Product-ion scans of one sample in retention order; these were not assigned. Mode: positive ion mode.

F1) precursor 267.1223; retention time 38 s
150.0779 -- 999, 153.0402 -- 306, 130.9996 -- 115, 136.0160 -- 75, 154.0414 -- 70, 267.1251 -- 70, 140.9961 -- 69, 265.1189 -- 58, 116.0691 -- 54, 117.0703 -- 54, 148.0349 -- 51, 178.1013 -- 51, 177.0416 -- 50, 95.0856 -- 50

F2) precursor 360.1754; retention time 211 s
162.1293 -- 999, 297.0963 -- 990, 360.1778 -- 946, 163.0338 -- 920, 107.0506 -- 841, 136.1176 -- 798, 343.1231 -- 719, 84.0415 -- 701, 318.1236 -- 701, 139.0506 -- 692, 357.1901 -- 692, 95.0490 -- 675

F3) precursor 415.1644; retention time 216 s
245.0701 -- 999, 263.0813 -- 690, 227.0592 -- 610, 209.0490 -- 192, 264.0847 -- 98, 246.0716 -- 68, 415.1665 -- 50, 189.0417 -- 39, 413.2456 -- 37, 207.0530 -- 35, 265.0852 -- 33, 171.0340 -- 31, 228.0619 -- 30, 153.0226 -- 30

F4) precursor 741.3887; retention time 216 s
741.3870 -- 999, 415.1661 -- 151, 387.0744 -- 111, 557.1678 -- 101, 369.0645 -- 70, 263.0781 -- 57, 416.1671 -- 41, 245.0637 -- 29, 227.0592 -- 24, 471.1194 -- 24, 405.0837 -- 23, 345.0941 -- 23, 391.1304 -- 23, 283.1540 -- 22

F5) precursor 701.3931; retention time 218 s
701.3943 -- 999, 387.0769 -- 188, 405.0868 -- 118, 699.1723 -- 98, 375.0834 -- 91, 369.0688 -- 79, 388.0862 -- 51, 406.0845 -- 46, 370.0714 -- 43, 361.0974 -- 40, 353.0965 -- 40, 249.0888 -- 39, 373.1522 -- 34, 343.0894 -- 31

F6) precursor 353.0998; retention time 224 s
353.1003 -- 999, 267.1014 -- 476, 343.0889 -- 320, 268.1043 -- 293, 344.0913 -- 231, 225.0898 -- 227, 325.0732 -- 180, 326.0775 -- 163, 295.0966 -- 149, 211.0670 -- 142, 267.0569 -- 139, 208.0819 -- 134, 221.0973 -- 130, 226.0951 -- 129

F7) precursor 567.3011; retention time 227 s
567.2968 -- 999, 564.2913 -- 218, 564.7917 -- 157, 565.2947 -- 83, 387.0757 -- 56, 89.0610 -- 47, 393.2096 -- 39, 155.0692 -- 28, 542.7845 -- 28, 110.0682 -- 27, 371.1685 -- 26, 261.1301 -- 24, 319.0937 -- 24, 353.1078 -- 24

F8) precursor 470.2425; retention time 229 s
470.2420 -- 999, 156.0777 -- 133, 468.2453 -- 113, 467.7374 -- 110, 149.0588 -- 105, 287.0570 -- 103, 467.2882 -- 93, 345.1872 -- 86, 467.2358 -- 83, 191.0691 -- 79, 99.0431 -- 77, 84.0814 -- 76, 237.1104 -- 75, 451.1061 -- 74

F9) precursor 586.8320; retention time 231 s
89.0588 -- 999, 133.0889 -- 792, 111.0448 -- 514, 177.1119 -- 472, 437.2389 -- 462, 393.2105 -- 427, 155.0716 -- 401, 350.1858 -- 356, 243.1263 -- 346, 131.0724 -- 336, 199.0923 -- 333, 261.1304 -- 327, 127.0769 -- 323, 217.1076 -- 310

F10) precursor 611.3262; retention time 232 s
611.3239 -- 999, 608.3174 -- 238, 608.8167 -- 134, 609.3211 -- 97, 89.0614 -- 29, 437.2367 -- 26, 349.1829 -- 25, 305.1583 -- 22, 261.1294 -- 20, 481.2549 -- 20, 321.1172 -- 19, 586.8109 -- 18, 133.0861 -- 17, 177.1104 -- 17

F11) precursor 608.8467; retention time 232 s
89.0612 -- 999, 133.0863 -- 781, 261.1307 -- 620, 305.1607 -- 514, 437.2408 -- 500, 452.1849 -- 459, 217.1017 -- 379, 393.2087 -- 367, 349.1828 -- 345, 481.2687 -- 333, 586.3136 -- 330, 525.2856 -- 316, 295.1099 -- 299, 277.0884 -- 264

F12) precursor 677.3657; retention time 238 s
677.3655 -- 999, 674.3550 -- 190, 674.8574 -- 113, 675.3625 -- 60, 133.0884 -- 37, 89.0601 -- 30, 481.2654 -- 24, 367.2117 -- 23, 333.0620 -- 21, 525.2914 -- 20, 305.1551 -- 19, 437.2390 -- 18, 177.1129 -- 15, 393.2098 -- 13

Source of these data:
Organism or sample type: Rhinoceros unicornis
Acquired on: maXis
Study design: Fecal extracts from rhinoceros were analysed by LC-MS/MS before and after fecal microbiota transplant (FMT).
Method: maXis C18 UHPLC positive
Extract: methanol
Material: feces
Project: SD Zoo - Rhino FMT - Maxis
